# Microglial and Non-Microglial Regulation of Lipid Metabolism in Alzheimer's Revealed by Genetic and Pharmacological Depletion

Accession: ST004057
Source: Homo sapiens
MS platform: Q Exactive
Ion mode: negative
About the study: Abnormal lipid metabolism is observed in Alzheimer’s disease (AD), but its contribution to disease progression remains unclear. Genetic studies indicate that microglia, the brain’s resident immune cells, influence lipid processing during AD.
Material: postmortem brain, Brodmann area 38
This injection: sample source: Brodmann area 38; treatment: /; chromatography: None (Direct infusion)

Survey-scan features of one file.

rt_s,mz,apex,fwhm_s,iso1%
222,723.490,4.6e4,14,-
222,748.493,4.4e4,5,-
222,634.367,4.2e4,27,-
222,728.554,4.0e4,8,-
222,949.521,3.8e4,23,-
222,659.380,3.7e4,16,-
222,782.528,3.5e4,19,-
222,806.564,3.3e4,7,-
222,593.445,4.2e4,5,-
222,592.562,3.8e4,16,-
222,616.357,3.8e4,8,-
222,683.588,3.6e4,6,-
222,793.431,3.6e4,4,-
222,693.439,3.3e4,7,-
222,917.848,3.2e4,5,-
222,819.511,3.1e4,5,-
222,560.330,3.1e4,10,-
222,622.951,2.9e4,10,-
222,751.521,2.8e4,4,-
222,590.183,2.5e4,4,-
223,650.397,5.0e4,17,-
223,634.331,3.7e4,8,-
223,567.530,3.5e4,8,-
223,581.273,3.0e4,3,-
223,750.930,2.9e4,12,-
223,827.450,3.6e4,8,-
223,843.587,3.3e4,3,-
223,575.165,3.3e4,19,-
223,723.510,2.9e4,8,-
223,710.463,2.7e4,8,-
223,943.794,2.7e4,5,-
223,665.434,2.5e4,7,-
223,696.474,2.3e4,11,-
226,806.602,2.4e4,5,-
227,693.439,4.4e4,3,-
227,824.655,3.3e4,12,-
227,576.282,2.9e4,5,-
227,724.444,2.8e4,4,-
227,574.309,2.7e4,6,-
227,874.600,2.6e4,4,-
227,907.526,2.3e4,4,-
227,685.539,2.0e4,5,-
227,603.317,2.1e4,5,-
228,558.062,5.2e4,11,-
228,589.278,2.6e4,5,-
228,954.834,2.6e4,12,-
228,857.565,2.2e4,3,-
228,921.645,4.9e4,13,-
228,746.481,4.3e4,12,-
228,700.933,3.4e4,4,-
228,676.437,3.1e4,4,-
228,760.479,3.1e4,4,-
228,590.946,3.1e4,4,-
228,593.403,2.9e4,7,-
228,660.442,2.8e4,6,-
228,890.924,2.4e4,5,-
231,955.556,4.5e4,10,-
231,882.504,4.0e4,7,-
231,581.366,3.8e4,8,-
231,776.430,3.6e4,12,-
231,683.588,3.3e4,4,-
231,802.511,3.0e4,4,-
231,569.266,2.8e4,5,-
231,823.574,2.6e4,3,-
231,820.478,2.6e4,7,-
231,860.631,2.4e4,3,-
231,563.263,2.4e4,5,-
231,776.517,2.3e4,4,-
232,798.530,4.2e4,6,-
232,900.616,3.5e4,23,-
232,994.935,2.7e4,6,-
232,726.365,4.0e4,5,-
232,759.511,3.1e4,10,-
232,699.309,2.6e4,12,-
233,835.559,6.0e4,10,-
233,860.535,5.7e4,5,-
233,680.951,3.4e4,13,-
233,633.270,3.1e4,4,-
233,803.535,3.0e4,7,-
233,603.507,2.9e4,7,-
233,918.655,2.8e4,8,-
233,768.540,2.5e4,7,-
234,806.491,6.1e4,10,-
234,856.503,6.0e4,6,-
234,700.411,5.9e4,5,-
234,893.614,5.8e4,6,-
234,884.595,5.6e4,5,-
234,691.314,5.4e4,6,-
234,805.601,5.0e4,19,-
234,715.468,4.7e4,5,-
234,634.942,4.6e4,5,-
234,598.355,4.6e4,10,-
234,565.514,4.5e4,7,-
234,804.547,4.0e4,5,-
234,788.968,3.8e4,8,-
234,826.551,3.6e4,9,-
234,643.549,3.3e4,5,-
234,643.378,3.2e4,23,-
234,804.947,3.2e4,5,-
234,575.165,2.9e4,4,-
234,720.949,2.9e4,4,-
234,683.588,2.8e4,7,-
234,700.494,2.7e4,6,-
234,560.330,2.6e4,4,-
234,586.309,2.4e4,6,-
234,855.495,2.4e4,5,-
234,761.486,5.9e4,6,-
234,584.946,5.7e4,6,-
234,595.382,4.5e4,6,-
234,744.511,3.8e4,6,-
234,634.331,3.1e4,8,-
234,574.309,3.0e4,4,-
234,617.365,3.0e4,11,-
234,785.510,3.0e4,6,-
234,581.509,2.9e4,15,-
234,665.434,2.8e4,6,-
234,941.913,2.8e4,4,-
234,874.600,2.6e4,8,-
234,730.496,2.3e4,3,-
235,778.531,4.2e4,7,-
235,736.292,3.2e4,9,-
236,796.507,4.6e4,6,-
236,820.541,4.2e4,9,-
236,710.966,2.8e4,5,-
236,723.450,2.2e4,5,-
238,646.608,4.4e4,9,-
238,907.526,3.7e4,7,-
238,885.592,2.7e4,3,-
239,778.532,3.9e4,3,-
